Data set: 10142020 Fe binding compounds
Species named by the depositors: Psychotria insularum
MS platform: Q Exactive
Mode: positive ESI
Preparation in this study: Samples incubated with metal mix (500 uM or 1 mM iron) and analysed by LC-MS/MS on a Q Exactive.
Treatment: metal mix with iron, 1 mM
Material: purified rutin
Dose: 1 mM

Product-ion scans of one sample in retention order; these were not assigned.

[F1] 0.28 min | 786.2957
strong (>30%): 741.238
medium (5-30%): 199.018 201.033 370.094 398.089 455.110 541.159 569.153
weak (<5%): 112.076 238.028 397.070 512.133 713.241

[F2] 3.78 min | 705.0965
strong (>30%): 374.980 387.951 391.983 415.983 518.015
medium (5-30%): 313.357 357.977 373.971 375.989 392.034 392.992 401.968 427.984 430.000 441.996 457.996 469.996
weak (<5%): 313.327 345.980 388.962 444.023 519.026

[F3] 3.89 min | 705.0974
strong (>30%): 374.980 391.983 415.982 518.015
medium (5-30%): 91.891 357.977 373.972 375.988 387.951 388.960 392.991 401.967 427.983 429.999 441.998 457.994 469.994 500.004
weak (<5%): 359.959 412.996 426.001 519.021

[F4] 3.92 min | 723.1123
strong (>30%): 374.978 391.983 415.983 518.016
medium (5-30%): 83.979 202.785 254.089 373.972 387.951 392.989 401.966 427.982 429.997 441.997 457.993 469.999 502.022 519.021

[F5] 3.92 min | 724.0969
strong (>30%): 373.973 374.979 387.952 391.983 392.988 415.983 518.015 519.021
medium (5-30%): 96.090 107.932 375.986 388.953 401.967 416.986 427.982 428.991 441.998 444.014 457.986 492.518 500.007

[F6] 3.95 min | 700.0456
strong (>30%): 391.938 391.983 415.983 518.016
medium (5-30%): 85.029 134.161 151.131 303.049 313.360 313.390 373.973 374.981 387.953 401.965 409.948 427.983 429.995 441.998 544.879 607.441

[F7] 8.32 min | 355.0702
strong (>30%): 91.058 285.010 355.070
medium (5-30%): 114.074 179.963 268.978 303.021 313.169 313.200
weak (<5%): 285.221

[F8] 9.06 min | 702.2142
strong (>30%): 91.058 223.064 225.043 285.010 299.062 355.070 359.029 371.102 429.089
medium (5-30%): 114.074 149.045 167.056 227.023 268.979 281.051 297.083 303.020 341.018 342.998 373.081 445.121
weak (<5%): 324.987

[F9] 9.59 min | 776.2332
strong (>30%): 91.058 223.064 285.010 299.062 355.070 359.029 371.102
medium (5-30%): 149.045 167.056 225.043 227.023 268.979 281.051 297.084 303.022 341.020 373.080 415.038 429.090 445.120
weak (<5%): 239.094 283.030
